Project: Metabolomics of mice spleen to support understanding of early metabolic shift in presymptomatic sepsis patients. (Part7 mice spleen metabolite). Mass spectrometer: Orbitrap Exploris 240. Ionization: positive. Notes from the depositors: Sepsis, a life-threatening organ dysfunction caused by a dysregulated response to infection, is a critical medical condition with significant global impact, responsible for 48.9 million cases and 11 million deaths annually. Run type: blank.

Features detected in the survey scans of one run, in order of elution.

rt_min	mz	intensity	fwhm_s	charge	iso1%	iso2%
6.78	550.343	9.8e4	3	-	-	-
6.78	331.079	7.6e4	5	-	-	-
6.78	725.144	7.5e4	3	-	-	-
6.78	324.166	7.0e4	5	-	-	-
6.78	130.123	4.2e4	24	-	-	-
6.78	175.133	3.8e4	4	-	-	-
6.79	652.016	3.0e5	3	3	87	-
6.79	173.081	1.3e5	3	-	-	-
6.79	402.270	1.0e5	7	-	-	-
6.79	622.365	9.4e4	3	-	-	-
6.79	91.054	5.4e4	7	-	-	-
6.79	111.055	4.1e4	144	-	-	-
6.79	221.115	3.2e4	5	-	-	-
6.79	199.133	2.6e4	13	-	-	-
6.80	193.143	4.4e5	6	1	11	-
6.80	215.125	2.5e5	6	-	-	-
6.80	117.091	2.0e5	10	-	-	-
6.80	139.123	7.7e4	3	-	-	-
6.80	105.070	6.0e4	3	-	-	-
6.80	198.112	3.8e4	16	-	-	-
6.80	386.780	2.9e4	62	-	-	-
6.81	188.093	2.5e5	3	-	-	-
6.81	88.022	2.0e5	4	-	-	-
6.81	311.207	1.7e5	4	-	-	-
6.81	328.233	1.6e5	5	-	-	-
6.81	297.217	1.2e5	3	-	-	-
6.81	127.075	1.0e5	27	-	-	-
6.81	243.123	4.4e4	28	-	-	-
6.82	504.302	1.9e5	3	1	33	-
6.82	131.052	9.4e4	3	-	-	-
6.82	594.370	7.1e4	3	-	-	-
6.82	211.094	6.3e4	54	-	-	-
6.82	283.152	5.4e4	15	-	-	-
6.82	192.102	5.2e4	6	-	-	-
6.83	304.696	2.3e5	3	-	-	-
6.83	296.183	1.6e5	3	-	-	-
6.83	350.217	1.4e5	3	-	-	-
6.83	342.212	1.1e5	3	-	-	-
6.83	70.065	5.0e4	132	-	-	-
6.83	224.956	2.7e4	35	-	-	-
6.85	152.107	2.8e5	3	-	-	-
6.85	153.091	2.8e5	6	-	-	-
6.85	202.144	2.5e5	4	-	-	-
6.85	125.096	2.3e5	20	-	-	-
6.85	142.123	1.8e5	3	-	-	-
6.85	135.080	1.8e5	3	-	-	-
6.85	203.128	1.1e5	3	-	-	-
6.85	182.118	9.0e4	4	-	-	-
6.85	97.101	7.2e4	4	-	-	-
6.85	124.112	7.1e4	3	-	-	-
6.85	143.070	5.6e4	25	-	-	-
6.85	274.165	4.5e4	4	-	-	-
6.85	129.048	3.1e4	38	-	-	-
6.86	232.154	3.3e5	3	-	-	-
6.86	757.448	2.5e5	3	2	89	-
6.86	211.133	2.1e5	9	-	-	-
6.86	214.144	1.8e5	3	-	-	-
6.86	793.709	1.4e5	3	-	-	-
6.86	154.123	1.2e5	6	-	-	-
6.86	654.359	1.2e5	3	-	-	-
6.86	446.296	7.9e4	5	-	-	-
6.86	254.137	6.2e4	3	-	-	-
6.87	757.655	1.3e5	3	-	-	-
6.87	210.089	1.2e5	3	-	-	-
6.87	757.905	8.3e4	3	-	-	-
6.87	635.168	6.5e4	3	-	-	-
6.87	454.767	4.3e4	31	-	-	-
6.87	166.086	4.1e4	51	-	-	-
6.88	326.709	4.0e5	3	-	-	-
6.88	109.101	3.9e5	6	-	-	-
6.88	335.223	2.5e5	3	-	-	-
6.88	364.225	1.5e5	3	-	-	-
6.88	318.196	1.3e5	3	-	-	-
6.88	187.133	1.3e5	5	-	-	-
6.88	834.766	1.1e5	3	-	-	-
6.88	287.148	9.9e4	15	-	-	-
6.88	242.115	9.8e4	3	-	-	-
6.88	255.120	9.2e4	7	-	-	-
6.88	193.083	5.8e4	4	-	-	-
6.88	308.936	4.8e4	73	-	-	-
6.88	98.096	4.1e4	23	-	-	-
6.89	781.211	2.4e5	2	-	-	-
6.89	372.259	1.8e5	3	-	-	-
6.89	703.191	1.8e5	3	-	-	-
6.89	258.134	1.8e5	3	-	-	-
6.89	878.986	1.4e5	3	-	-	-
6.89	703.392	1.3e5	4	-	-	-
6.89	878.611	1.2e5	4	-	-	-
6.89	781.099	1.2e5	3	-	-	-
6.89	878.863	9.2e4	3	-	-	-
6.89	67.054	6.2e4	5	-	-	-
6.90	95.085	4.2e5	5	-	-	-
6.90	140.107	4.2e5	3	-	-	-
6.90	283.105	2.4e5	3	-	-	-
6.90	781.323	1.8e5	3	-	-	-
6.90	112.112	1.5e5	3	-	-	-
6.90	703.091	9.7e4	3	-	-	-
6.90	86.096	7.2e4	96	-	-	-
6.90	283.263	6.8e4	342	-	-	-
6.90	127.112	6.5e4	5	-	-	-
